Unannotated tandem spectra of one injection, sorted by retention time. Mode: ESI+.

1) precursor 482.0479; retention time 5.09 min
>50%: [95.060, 138.066, 478.957]
15-50%: [112.087, 296.877, 479.960, 482.048]
<15%: [96.063, 165.077, 480.048]

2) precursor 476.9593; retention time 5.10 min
>50%: [95.060, 138.066]
15-50%: [112.087, 294.879, 474.961, 476.959]
<15%: [96.063, 165.077, 292.881, 296.877]

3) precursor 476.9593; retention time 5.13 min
>50%: [95.060, 138.066, 476.960]
15-50%: [112.087, 294.879, 474.962]
<15%: [96.064, 165.077, 292.881, 296.877]

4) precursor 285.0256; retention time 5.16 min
>50%: [98.071, 110.071, 127.098]
15-50%: [135.066, 136.074, 285.026]
<15%: [97.063, 109.063, 137.082, 271.014]

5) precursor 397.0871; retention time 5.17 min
>50%: [124.087, 397.087]
15-50%: [141.113]
<15%: [96.056, 110.071, 122.070, 125.090, 150.067, 151.098, 167.093]

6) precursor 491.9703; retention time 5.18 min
>50%: [110.071]
15-50%: [489.973, 491.970]
<15%: [96.055, 97.063, 98.071, 109.064, 111.074, 127.098, 153.077]

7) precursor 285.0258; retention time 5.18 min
>50%: [98.071, 110.071, 127.097]
15-50%: [135.066, 136.074, 285.025]
<15%: [109.063, 137.081, 146.084, 271.013]

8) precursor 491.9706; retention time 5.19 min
>50%: [110.071]
15-50%: [491.969]
<15%: [69.045, 97.063, 98.071, 109.063, 111.074, 127.097, 153.077, 489.972]

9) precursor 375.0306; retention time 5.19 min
>50%: [122.071]
15-50%: [110.071, 118.086, 139.098, 143.027, 169.066, 184.090, 202.101, 246.090, 294.878]

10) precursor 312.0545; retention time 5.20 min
>50%: [140.081, 280.028, 296.040]
15-50%: [98.060, 279.028, 281.027, 295.041, 297.040]
<15%: [110.071, 126.066]

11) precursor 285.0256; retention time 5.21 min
>50%: [98.071, 110.071, 127.098]
15-50%: [135.066, 136.074, 285.026]
<15%: [109.063, 137.081, 146.084, 271.014]

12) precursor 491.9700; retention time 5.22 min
>50%: [110.071]
15-50%: [489.972, 491.970]
<15%: [83.060, 97.063, 98.071, 109.063, 111.074, 127.098, 153.077]

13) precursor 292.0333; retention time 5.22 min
>50%: [124.087]
15-50%: [135.066, 141.113, 292.033]
<15%: [96.056, 110.071, 125.090, 136.074, 167.092, 278.021]

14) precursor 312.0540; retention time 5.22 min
>50%: [140.082, 280.028, 296.041]
15-50%: [98.060, 279.029, 281.027, 295.042, 297.040]
<15%: [126.066, 141.084]

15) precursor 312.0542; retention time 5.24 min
>50%: [140.082, 280.028, 296.041]
15-50%: [98.060, 126.066, 279.028, 281.027, 295.042, 297.040]
<15%: [110.071]

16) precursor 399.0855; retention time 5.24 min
>50%: [124.087, 397.087, 399.085]
15-50%: [141.113]
<15%: [96.056, 110.071, 122.071, 125.089, 151.098, 396.968]

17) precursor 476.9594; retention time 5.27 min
>50%: [95.060, 112.087, 138.066, 476.958]
15-50%: [165.077, 294.878, 474.960]
<15%: [96.063, 292.880, 296.876]

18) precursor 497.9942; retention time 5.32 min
>50%: [110.071, 494.970]
15-50%: [111.074, 495.973]
<15%: [98.070, 109.063, 153.076, 154.079, 497.996]

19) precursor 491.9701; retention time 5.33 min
>50%: [110.071]
15-50%: [489.972, 491.970]
<15%: [93.045, 97.063, 98.071, 109.063, 111.074, 127.098, 153.077]

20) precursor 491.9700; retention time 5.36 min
>50%: [110.071]
15-50%: [489.972, 491.970]
<15%: [83.061, 97.063, 98.071, 109.063, 111.074, 127.098, 153.077]

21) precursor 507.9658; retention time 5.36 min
>50%: [169.072]
15-50%: [99.055, 507.966]
<15%: [98.071, 126.066, 143.092, 170.074, 196.083, 294.878, 505.968]

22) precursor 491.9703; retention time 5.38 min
>50%: [110.071, 491.970]
15-50%: [153.077, 489.972]
<15%: [83.060, 97.063, 98.071, 109.063, 111.074, 127.098]

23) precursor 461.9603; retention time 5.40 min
>50%: [110.071]
15-50%: [459.961, 461.960]
<15%: [83.061, 97.064, 98.071, 111.074, 124.087, 127.098, 153.076]

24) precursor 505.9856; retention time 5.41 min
>50%: [124.087, 505.985]
15-50%: [96.056, 110.071, 141.113, 167.092, 503.987]
<15%: [97.063, 122.071, 294.879]

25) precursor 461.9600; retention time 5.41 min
>50%: [110.071]
15-50%: [459.961, 461.959]
<15%: [68.049, 83.060, 93.045, 98.071, 111.074, 127.098, 153.077]

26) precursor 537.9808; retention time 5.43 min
>50%: [138.066, 181.072]
15-50%: [122.071, 124.050, 126.066, 136.087, 155.093, 169.072, 503.970, 519.966]

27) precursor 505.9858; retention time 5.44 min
>50%: [124.087, 167.092, 505.985]
15-50%: [96.055, 97.063, 110.071, 141.113, 503.987]
<15%: [122.071, 294.879]

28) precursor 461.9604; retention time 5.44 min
>50%: [110.071]
15-50%: [459.961, 461.959]
<15%: [68.049, 83.060, 93.044, 98.071, 111.074, 127.098, 153.076]

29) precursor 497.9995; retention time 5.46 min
>50%: [110.071, 494.970]
15-50%: [111.074, 495.974]
<15%: [98.071, 109.063, 127.098, 153.077, 154.080, 497.999]

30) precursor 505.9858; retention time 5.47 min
>50%: [124.087, 167.092, 505.985]
15-50%: [96.056, 97.063, 110.071, 141.113, 503.987]
<15%: [122.071, 294.879]

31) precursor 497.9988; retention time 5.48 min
>50%: [110.071, 111.074, 494.970]
15-50%: [495.975]
<15%: [98.071, 109.063, 127.098, 153.077, 154.079, 497.998]

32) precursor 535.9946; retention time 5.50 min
>50%: [122.071]
15-50%: [124.050, 136.087, 503.969, 505.967]
<15%: [110.071, 124.087, 138.066, 195.087, 501.972]

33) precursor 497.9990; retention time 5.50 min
>50%: [110.071, 111.074, 494.970]
15-50%: [496.000, 497.999]
<15%: [98.068, 153.077, 157.108, 294.879, 296.876]

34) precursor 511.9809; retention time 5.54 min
>50%: [508.986]
15-50%: [124.087, 125.090, 167.092, 168.095, 509.988]
<15%: [96.056, 97.061, 110.071, 141.113]

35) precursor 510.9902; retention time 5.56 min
>50%: [124.087, 507.984]
15-50%: [96.056, 110.071, 167.093, 508.987]
<15%: [97.063, 125.090, 141.113, 296.877]

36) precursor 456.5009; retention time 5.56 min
>50%: [110.071]
15-50%: [139.098]
<15%: [98.071, 111.074, 254.054, 256.052, 456.501]

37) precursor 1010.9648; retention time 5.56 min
>50%: [505.986]
15-50%: [141.113, 167.093, 503.987, 506.989, 507.984]
<15%: [122.071, 124.087, 504.991, 508.987]

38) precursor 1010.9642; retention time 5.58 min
>50%: [505.986]
15-50%: [124.087, 141.114, 167.093, 503.988, 506.990, 507.985]
<15%: [122.071, 504.992, 508.988]

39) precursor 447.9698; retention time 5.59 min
>50%: [95.061, 447.969]
15-50%: [112.087, 122.071, 139.098, 445.971]
<15%: [96.064]

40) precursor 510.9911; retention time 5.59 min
>50%: [124.087, 507.985]
15-50%: [96.056, 110.071, 141.113, 167.093, 296.877, 508.987]
<15%: [97.063, 125.090]

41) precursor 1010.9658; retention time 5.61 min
>50%: [505.985]
15-50%: [141.113, 167.092, 503.988, 506.988, 507.984]
<15%: [122.071, 124.087, 504.991, 508.987]

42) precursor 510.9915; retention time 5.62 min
>50%: [124.087, 507.984]
15-50%: [96.056, 110.071, 141.113, 167.092, 296.877, 508.987]
<15%: [97.063, 125.090]

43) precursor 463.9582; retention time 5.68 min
>50%: [110.071]
15-50%: [461.960, 463.959]
<15%: [111.074, 316.881, 318.881, 460.982, 462.038]

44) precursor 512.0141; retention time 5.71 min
>50%: [508.987]
15-50%: [124.087, 125.090, 167.093, 509.990]
<15%: [96.056, 97.062, 110.071, 141.113, 168.095]

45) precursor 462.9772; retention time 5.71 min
>50%: [110.071]
15-50%: [462.979]
<15%: [98.071, 111.074, 237.963, 316.881, 318.879, 459.962, 460.978]

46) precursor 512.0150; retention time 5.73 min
>50%: [508.987]
15-50%: [124.087, 125.090, 167.093, 509.990]
<15%: [96.056, 97.062, 110.071, 141.113, 168.096]

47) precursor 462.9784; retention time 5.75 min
>50%: [110.071]
15-50%: [462.980]
<15%: [98.071, 111.075, 318.879, 460.981]

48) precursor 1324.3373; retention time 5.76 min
>50%: [1324.337]
<15%: [1308.087, 1308.342, 1308.592]

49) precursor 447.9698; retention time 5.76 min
>50%: [95.060, 447.969]
15-50%: [112.087, 445.971]
<15%: [83.060, 96.064, 122.072, 138.066, 139.098, 200.973]

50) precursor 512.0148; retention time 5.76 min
>50%: [508.987]
15-50%: [96.056, 110.071, 124.087, 125.090, 167.093, 509.992]
<15%: [97.062, 141.114, 168.096]

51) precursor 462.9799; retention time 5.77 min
>50%: [110.071]
15-50%: [462.980]
<15%: [98.071, 111.074, 237.962, 318.879, 442.956, 460.981]

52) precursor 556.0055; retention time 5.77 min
>50%: [138.066, 521.967]
15-50%: [122.072, 140.082, 181.072, 208.083, 520.980]
<15%: [139.069, 523.979, 554.008]

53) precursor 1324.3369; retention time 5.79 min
>50%: [1324.337]
<15%: [1308.087, 1308.333, 1308.588, 1308.846]

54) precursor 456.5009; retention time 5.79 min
>50%: [139.098, 456.501]
<15%: [110.071, 130.078, 165.114, 208.996, 254.055, 256.052, 364.980, 454.503]

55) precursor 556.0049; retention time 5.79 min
>50%: [138.066, 521.967]
15-50%: [122.071, 140.082, 181.072, 208.083]
<15%: [139.069, 520.979, 522.971, 523.979]

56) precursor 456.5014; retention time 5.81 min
>50%: [139.098, 456.501]
15-50%: [110.071]
<15%: [130.078, 140.101, 165.113, 208.996, 210.994, 254.054, 256.052]

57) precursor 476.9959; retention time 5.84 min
>50%: [124.087, 476.996]
15-50%: [141.113, 474.997]
<15%: [82.065, 95.060, 96.056, 110.071, 125.090, 151.098]

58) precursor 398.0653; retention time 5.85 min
>50%: [110.071]
15-50%: [396.066, 398.064]
<15%: [98.072, 111.074, 294.878, 296.876]

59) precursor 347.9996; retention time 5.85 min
>50%: [163.072, 239.125]
15-50%: [177.088, 315.178]
<15%: [110.071, 164.075, 207.099, 209.114, 240.127, 294.879]

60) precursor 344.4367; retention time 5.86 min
>50%: [163.072, 239.125]
15-50%: [177.088, 315.178]
<15%: [110.071, 207.099, 209.114, 294.879, 305.911, 307.910]

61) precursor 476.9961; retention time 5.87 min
>50%: [124.087, 476.995]
15-50%: [141.113, 474.997]
<15%: [82.065, 96.055, 110.071, 122.071, 125.089, 151.097]

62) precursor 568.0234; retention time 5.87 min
>50%: [122.071]
15-50%: [110.071, 501.971, 503.969, 533.997, 535.995, 537.994]
<15%: [126.066, 197.103, 505.968]

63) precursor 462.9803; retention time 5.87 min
>50%: [110.071]
15-50%: [460.981, 462.979]
<15%: [83.060, 93.045, 98.071, 111.074, 127.098, 137.082, 442.954]

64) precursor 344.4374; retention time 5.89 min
>50%: [163.072, 239.125]
15-50%: [177.088, 315.177]
<15%: [110.072, 207.098, 209.115, 224.201, 294.879, 307.910]

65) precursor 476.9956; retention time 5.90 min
>50%: [124.087, 476.995]
15-50%: [141.113, 474.997]
<15%: [82.065, 96.056, 110.071, 122.071, 125.090, 151.098]

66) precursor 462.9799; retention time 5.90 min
>50%: [110.071]
15-50%: [460.981, 462.979]
<15%: [83.060, 93.045, 98.071, 111.074, 124.087, 127.098, 137.082]

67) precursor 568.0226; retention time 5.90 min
>50%: [122.071]
15-50%: [110.071, 501.971, 503.969, 505.967, 533.997, 535.995, 537.994]
<15%: [197.103, 568.022]

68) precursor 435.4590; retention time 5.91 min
>50%: [110.071, 294.878]
15-50%: [292.880, 296.876]
<15%: [98.071, 111.074, 127.098, 291.855, 418.948, 435.458]

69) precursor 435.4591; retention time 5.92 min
>50%: [110.071, 294.879]
15-50%: [98.071, 292.881, 296.877]
<15%: [111.074, 127.098, 291.855, 418.948, 435.459]

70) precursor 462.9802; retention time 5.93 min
>50%: [110.071]
15-50%: [460.981, 462.979]
<15%: [98.071, 111.074, 124.087, 127.098, 137.082, 294.880, 296.876]

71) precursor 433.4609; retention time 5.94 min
>50%: [110.071, 294.878]
15-50%: [292.880, 296.877]
<15%: [98.071, 127.098, 240.973, 291.855, 332.858, 418.948]

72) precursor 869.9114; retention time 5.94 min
>50%: [110.071]
15-50%: [867.912, 869.911]
<15%: [98.071, 111.074, 127.098, 137.082, 183.111, 447.980, 531.017]

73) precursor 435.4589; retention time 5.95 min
>50%: [110.071, 294.879]
15-50%: [98.071, 292.881, 296.877]
<15%: [111.074, 127.098, 291.856, 418.948, 435.459]

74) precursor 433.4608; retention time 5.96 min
>50%: [110.071, 294.878]
15-50%: [98.071, 292.880, 296.876]
<15%: [127.098, 240.973, 291.855, 332.858, 418.948]

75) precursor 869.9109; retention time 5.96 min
>50%: [110.071]
15-50%: [127.098, 867.912, 869.911]
<15%: [98.071, 111.074, 137.082, 183.111, 447.980, 531.017]

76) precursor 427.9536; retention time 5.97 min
>50%: [95.060, 112.087, 292.881, 294.879]
15-50%: [110.071, 240.973, 242.971, 296.877]
<15%: [227.948, 427.954]

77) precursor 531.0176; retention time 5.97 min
>50%: [110.071]
15-50%: [98.071, 529.020, 531.018]
<15%: [111.074, 122.071, 127.075, 127.098, 137.082, 159.101]

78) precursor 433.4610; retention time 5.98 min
>50%: [110.071, 294.879]
15-50%: [98.071, 292.881, 296.877]
<15%: [127.098, 240.973, 291.856, 332.859, 418.948]

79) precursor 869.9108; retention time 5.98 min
>50%: [110.071]
15-50%: [127.098, 867.913, 869.911]
<15%: [98.071, 111.074, 137.082, 183.111, 447.980, 531.018]

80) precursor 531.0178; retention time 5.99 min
>50%: [110.071]
15-50%: [98.071, 529.019, 531.017]
<15%: [111.074, 127.075, 127.098, 137.082, 159.102, 294.879]

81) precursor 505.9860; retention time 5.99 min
>50%: [124.087, 167.093, 505.986]
15-50%: [96.056, 97.063, 110.071, 122.071, 141.114, 503.988]
<15%: [294.879]

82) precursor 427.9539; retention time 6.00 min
>50%: [95.060, 110.071, 112.087, 294.879]
15-50%: [225.950, 227.949, 240.973, 242.971, 292.881, 296.877]

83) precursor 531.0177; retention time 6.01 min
>50%: [110.071]
15-50%: [529.020, 531.018]
<15%: [98.072, 111.074, 122.071, 127.075, 127.098, 137.082, 159.101]

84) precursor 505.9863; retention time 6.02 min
>50%: [124.087, 505.986]
15-50%: [96.056, 110.071, 141.113, 167.093, 503.988]
<15%: [97.064, 122.072, 294.879]

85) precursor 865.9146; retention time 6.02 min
>50%: [110.071]
15-50%: [127.098]
<15%: [98.071, 111.074, 137.082, 183.111, 447.980, 529.020, 531.018, 865.915]

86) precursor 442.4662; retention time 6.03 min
>50%: [124.087, 294.879, 296.877]
15-50%: [141.113, 292.881]
<15%: [110.071, 151.098, 197.127, 242.972, 442.466]

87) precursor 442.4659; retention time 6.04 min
>50%: [124.087, 294.879]
15-50%: [141.113, 292.881, 296.877]
<15%: [110.071, 151.098, 197.127, 242.972, 442.467]

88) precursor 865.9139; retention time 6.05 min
>50%: [110.071]
15-50%: [127.098]
<15%: [98.071, 111.074, 137.082, 183.111, 447.980, 529.020, 531.017, 865.915]

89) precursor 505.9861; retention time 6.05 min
>50%: [124.087, 505.987]
15-50%: [96.056, 97.063, 110.071, 122.071, 141.113, 167.093, 503.988]
<15%: [294.879]

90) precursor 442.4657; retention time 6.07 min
>50%: [124.087, 294.879]
15-50%: [141.113, 292.881, 296.877]
<15%: [110.071, 151.098, 197.127, 242.971, 442.466]

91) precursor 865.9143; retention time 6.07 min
>50%: [110.071]
<15%: [98.071, 111.074, 127.098, 137.082, 183.111, 445.983, 529.020, 531.018, 865.916]

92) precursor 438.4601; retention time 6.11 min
>50%: [110.071]
15-50%: [98.071, 294.878, 296.876]
<15%: [111.074, 127.098, 242.971, 291.855, 292.880, 295.883]

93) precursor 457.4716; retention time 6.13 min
>50%: [110.071, 122.071, 294.878]
15-50%: [139.097, 292.881, 296.877, 441.458, 442.457]
<15%: [98.071, 440.459]

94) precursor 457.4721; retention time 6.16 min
>50%: [110.071, 122.071, 294.878]
15-50%: [139.097, 292.881, 296.877]
<15%: [242.971, 376.932, 441.459, 442.458]

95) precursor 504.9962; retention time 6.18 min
>50%: [110.071, 124.087, 474.980]
15-50%: [97.076, 140.082, 167.093, 294.879, 473.980, 475.481, 475.979]

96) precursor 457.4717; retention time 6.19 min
>50%: [122.071]
15-50%: [110.071, 292.881, 294.879]
<15%: [123.074, 139.098, 296.876, 374.934, 376.932, 441.459]

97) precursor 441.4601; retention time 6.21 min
>50%: [294.879, 296.877]
15-50%: [124.087, 242.971, 292.881]
<15%: [110.072, 141.113, 240.973, 291.856, 319.874]

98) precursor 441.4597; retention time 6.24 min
>50%: [294.879]
15-50%: [124.087, 242.971, 292.881, 296.876]
<15%: [240.973, 278.884, 291.856, 306.879, 319.875]

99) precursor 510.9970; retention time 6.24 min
>50%: [110.071, 292.881, 294.879]
15-50%: [98.071, 122.071, 124.087, 127.098, 296.877, 507.985, 510.997]

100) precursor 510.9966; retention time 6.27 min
>50%: [110.071, 292.881, 294.879]
15-50%: [98.071, 127.097, 296.877, 510.996]
<15%: [111.055, 122.071, 507.983]

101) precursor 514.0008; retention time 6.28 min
>50%: [110.071, 294.879, 296.876, 514.001]
15-50%: [98.071, 127.098, 140.082, 292.880, 510.996, 511.997]

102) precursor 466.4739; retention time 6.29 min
>50%: [125.082, 292.881, 294.879]
15-50%: [98.071, 110.071, 140.082, 296.877]
<15%: [240.973, 242.971, 433.452]

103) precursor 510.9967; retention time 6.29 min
>50%: [110.071, 294.879]
15-50%: [98.071, 127.098, 292.881, 296.877, 510.996]
<15%: [122.071, 124.087, 140.082]

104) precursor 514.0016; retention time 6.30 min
>50%: [110.071, 294.878, 514.001]
15-50%: [98.071, 127.098, 140.081, 292.881, 296.876, 511.999]
<15%: [510.995]

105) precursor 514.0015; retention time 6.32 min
>50%: [110.071, 294.878, 514.001]
15-50%: [98.071, 127.097, 140.082, 292.881, 296.876, 511.999]
<15%: [278.884]

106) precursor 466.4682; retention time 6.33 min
>50%: [110.071, 292.880, 294.878]
15-50%: [125.082, 237.962, 239.961, 296.876, 318.878, 320.877, 466.466]

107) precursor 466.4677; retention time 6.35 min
>50%: [110.071, 292.880, 294.878, 318.879]
15-50%: [137.082, 237.962, 239.960, 296.876, 320.877, 466.466]

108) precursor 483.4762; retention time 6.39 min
>50%: [110.071, 124.087, 141.113, 483.476]
15-50%: [127.098, 278.884, 284.022, 292.880, 294.879, 296.876]

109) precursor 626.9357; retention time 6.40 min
>50%: [624.937, 626.935]
15-50%: [299.039, 301.037]
<15%: [219.113, 239.006, 241.005, 273.060, 275.059, 284.011]

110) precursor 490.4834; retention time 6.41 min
>50%: [124.087, 141.113]
15-50%: [294.879, 481.477, 490.483]
<15%: [110.071, 278.884, 292.881, 480.478, 482.477]

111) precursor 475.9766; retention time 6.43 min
>50%: [110.071]
15-50%: [95.061, 112.087, 138.066, 473.977, 475.975]
<15%: [98.071, 127.098, 292.881, 294.879]

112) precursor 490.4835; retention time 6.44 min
>50%: [124.087, 141.113]
15-50%: [110.071, 278.884, 294.879, 481.478, 490.483]
<15%: [174.066, 480.478, 482.477]

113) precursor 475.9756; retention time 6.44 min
>50%: [110.071]
15-50%: [95.060, 473.977, 475.974]
<15%: [98.071, 111.074, 112.087, 138.066, 292.881, 294.879]

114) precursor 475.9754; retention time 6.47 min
>50%: [110.071]
15-50%: [473.977, 475.975]
<15%: [95.061, 98.071, 111.074, 112.087, 127.098, 138.066, 294.879]

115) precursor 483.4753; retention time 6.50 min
>50%: [98.071, 110.071, 127.098, 483.475]
15-50%: [124.087, 278.884, 292.881, 294.878, 474.470, 475.469]

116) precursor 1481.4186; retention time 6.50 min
>50%: [1480.914, 1481.166, 1481.415, 1481.667, 1481.918]
15-50%: [1480.665]
<15%: [1480.415]

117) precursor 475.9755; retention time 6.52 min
>50%: [110.071, 475.976]
15-50%: [473.977]
<15%: [83.061, 93.045, 98.071, 110.151, 111.074, 127.098, 153.077]

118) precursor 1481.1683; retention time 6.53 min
>50%: [1480.916, 1481.168, 1481.417]
15-50%: [1480.666]
<15%: [1480.419]

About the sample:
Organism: Pseudoceratina (sponge)
This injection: extract: dichloromethane-methanol (1:1); setting: Solomon Islands; method: C18 reversed phase, positive ESI, Bruker ImpactII Qq-TOF; material: frozen sponge tissue
Data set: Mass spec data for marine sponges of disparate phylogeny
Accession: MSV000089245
